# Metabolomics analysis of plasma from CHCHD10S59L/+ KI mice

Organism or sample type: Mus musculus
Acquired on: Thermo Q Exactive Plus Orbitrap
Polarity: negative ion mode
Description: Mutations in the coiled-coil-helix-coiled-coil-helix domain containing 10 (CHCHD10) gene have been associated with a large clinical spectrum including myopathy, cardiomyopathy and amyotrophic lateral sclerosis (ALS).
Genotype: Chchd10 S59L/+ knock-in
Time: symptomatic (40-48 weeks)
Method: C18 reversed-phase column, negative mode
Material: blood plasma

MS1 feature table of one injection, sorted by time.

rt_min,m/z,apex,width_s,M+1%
6.29,118.932,9.6e4,2,-
6.29,92.928,6.4e4,2,-
6.29,118.926,2.7e5,3,-
6.29,244.976,7.1e4,11,-
6.30,378.919,6.9e4,2,-
6.30,316.948,5.4e4,2,-
6.30,213.038,1.3e5,41,-
6.31,275.994,7.3e4,27,-
6.32,229.003,2.0e5,41,-
6.32,203.009,6.7e4,24,-
6.33,113.023,2.3e5,202,-
6.34,187.061,1.6e5,56,-
6.34,183.006,7.6e4,48,-
6.34,235.020,1.5e5,28,13
6.34,92.928,7.4e4,3,-
6.36,99.007,1.0e5,26,-
6.37,118.932,1.2e5,6,-
6.38,92.928,8.1e4,2,-
6.40,92.928,9.0e4,1,-
6.41,164.835,6.5e4,21,-
6.43,206.972,1.0e5,264,-
6.43,129.055,1.0e5,87,-
6.43,118.932,9.4e4,2,-
6.45,92.928,8.1e4,6,-
6.45,146.923,6.6e4,14,-
6.46,161.856,5.3e4,13,-
6.47,145.929,6.1e4,18,-
6.48,140.867,8.1e4,59,-
6.50,103.039,1.8e5,181,-
6.52,145.929,5.3e4,3,-
6.56,117.918,2.4e5,16,-
6.56,118.932,1.1e5,2,-
6.57,146.053,1.9e5,48,-
6.58,92.928,8.1e4,14,-
6.58,118.932,1.2e5,2,-
6.58,146.923,5.9e4,9,-
6.59,132.899,5.7e4,11,-
6.62,118.931,1.1e5,2,-
6.62,420.842,1.1e5,241,17
6.62,287.075,5.8e4,14,-
6.63,220.091,7.5e4,22,-
6.64,127.075,6.5e4,24,-
6.64,99.044,5.6e4,26,-
6.65,118.932,9.7e4,5,-
6.67,273.066,1.3e5,19,-
6.67,101.924,6.3e4,10,-
6.70,146.923,5.7e4,4,-
6.71,189.076,1.7e5,47,-
6.72,227.104,9.5e4,25,-
6.73,180.861,1.7e5,219,-
6.73,99.007,1.1e5,21,-
6.73,118.932,8.9e4,2,-
6.78,118.932,1.1e5,4,-
6.78,145.929,6.3e4,57,-
6.78,275.919,5.8e4,35,-
6.78,146.923,5.7e4,5,-
6.79,117.018,2.1e5,15,-
6.79,171.066,1.6e5,34,-
6.79,156.894,1.1e5,83,-
6.79,143.034,1.7e5,12,-
6.82,92.928,9.1e4,2,-
6.83,92.928,9.0e4,7,-
6.83,182.988,8.1e4,51,-
6.83,118.932,9.2e4,2,-
6.86,178.864,1.4e5,196,-
6.86,128.958,1.6e5,325,-
6.86,105.018,9.0e4,64,-
6.87,118.932,9.3e4,3,-
6.87,222.950,7.7e4,45,-
6.87,199.061,7.0e4,24,-
6.90,213.873,7.0e4,170,-
6.91,146.923,6.5e4,8,-
6.95,117.018,2.2e5,13,-
6.95,92.928,7.4e4,1,-
6.96,146.923,6.7e4,17,-
6.97,251.114,2.6e5,9,12
6.97,165.894,5.8e4,65,-
6.97,118.932,1.0e5,3,-
7.00,92.928,8.8e4,8,-
7.03,118.932,1.1e5,6,-
7.04,178.977,1.9e5,393,-
7.04,199.007,6.1e4,32,-
7.06,281.115,5.6e4,9,-
7.09,118.932,9.9e4,2,-
7.12,118.931,9.0e4,1,-
7.15,92.928,1.0e5,4,-
7.16,118.932,1.1e5,3,-
7.16,163.897,1.4e5,186,-
7.18,154.932,1.0e5,318,-
7.20,92.928,8.5e4,4,-
7.20,118.932,1.0e5,4,-
7.20,203.886,7.4e4,98,-
7.21,111.019,1.8e5,5,-
7.24,92.928,9.2e4,2,-
7.25,117.018,2.1e5,27,-
7.27,203.092,1.2e5,18,-
7.27,92.928,7.9e4,4,-
7.27,420.029,5.9e4,6,-
7.28,201.889,1.2e5,133,-
7.28,338.875,1.0e5,156,-
7.31,331.140,1.3e5,7,25
7.31,285.135,7.7e4,8,-
7.32,273.099,6.9e4,7,-
7.33,118.932,1.0e5,3,-
7.35,117.918,2.6e5,46,-
7.35,92.928,8.5e4,4,-
7.36,158.081,9.7e4,17,-
7.36,222.951,8.2e4,2,-
7.36,275.994,5.8e4,27,-
7.36,156.929,6.1e4,10,-
7.36,118.931,1.0e5,1,-
7.39,241.072,6.9e4,11,-
7.39,271.083,5.5e4,10,-
7.40,134.874,2.7e5,229,-
7.41,92.928,7.2e4,2,-
7.42,146.923,5.9e4,14,-
7.42,99.007,1.0e5,5,-
7.43,172.097,2.4e5,22,12
7.44,92.928,9.3e4,2,-
7.45,146.922,5.4e4,1,-
7.46,118.932,9.0e4,2,-
7.47,140.867,8.2e4,80,-
7.49,317.092,2.0e5,7,15
7.49,92.928,7.4e4,3,-
7.52,118.932,1.0e5,4,-
7.52,92.928,8.3e4,4,-
7.55,273.035,6.6e4,12,-
7.55,203.056,1.9e5,19,-
7.55,156.894,8.8e4,80,-
7.55,118.931,8.5e4,1,-
7.55,225.038,5.9e4,13,-
7.56,99.007,9.6e4,5,-
7.56,245.103,7.0e4,10,-
7.56,146.923,6.7e4,11,-
7.59,92.928,7.8e4,3,-
7.59,117.918,2.8e5,17,-
7.60,285.135,2.0e5,6,14
7.60,420.029,1.4e5,6,-
7.60,118.932,1.1e5,3,-
7.61,331.140,2.6e5,7,20
7.61,180.033,1.9e5,44,-
7.61,410.000,8.8e4,4,-
7.62,321.112,1.2e5,6,-
7.62,92.928,8.8e4,2,-
7.62,101.924,5.5e4,22,-
7.62,430.057,6.2e4,6,-
7.62,411.997,5.4e4,6,-
7.62,99.007,8.7e4,8,-
7.63,118.932,1.1e5,2,-
7.64,116.940,5.7e4,2,-
7.64,115.932,5.7e4,2,-
7.66,118.932,9.4e4,2,-
7.66,92.928,7.9e4,4,-
7.67,117.018,2.3e5,12,-
7.67,138.868,1.2e5,129,-
7.67,197.022,8.6e4,28,-
7.68,303.989,1.1e5,24,-
7.68,146.923,6.0e4,4,-
7.70,115.075,1.1e5,27,-
7.70,249.036,1.1e5,19,-
7.70,243.019,1.0e5,18,-
7.70,118.932,9.3e4,2,-
7.71,121.028,2.0e5,48,10
7.71,157.012,1.3e5,2,-
7.72,97.065,1.1e5,25,-
7.73,146.923,5.9e4,3,-
7.74,92.928,7.3e4,2,-
7.76,118.932,1.0e5,2,-
7.76,117.918,2.7e5,2,-
7.76,211.918,2.5e5,155,-
7.76,136.862,1.6e5,180,-
7.76,172.957,9.0e4,1,-
7.76,92.928,7.6e4,1,-
7.78,118.931,1.0e5,1,-
7.78,99.007,1.0e5,6,-
7.78,92.928,7.0e4,2,-
7.79,303.914,7.2e4,113,-
7.80,117.918,2.7e5,1,-
7.81,118.932,1.0e5,3,-
7.81,188.092,6.9e4,14,-
7.82,115.932,5.4e4,2,-
7.83,99.007,7.5e4,2,-
7.84,174.828,1.5e5,23,-
7.84,233.103,2.3e5,10,-
7.84,143.070,7.7e4,29,-
7.85,230.103,9.3e4,12,-
7.85,118.931,9.7e4,1,-
7.86,146.923,6.0e4,8,-
7.89,122.893,2.8e5,36,-
7.90,118.932,9.4e4,2,-
7.90,92.928,7.9e4,4,-
7.90,146.922,7.3e4,4,-
7.92,118.931,9.6e4,1,-
7.92,99.007,9.5e4,2,-
7.92,213.915,8.3e4,114,-
7.93,322.887,5.6e4,11,-
7.97,113.023,2.3e5,57,-
7.98,118.932,1.0e5,4,-
7.98,92.928,7.7e4,2,-
7.99,225.074,5.6e4,7,-
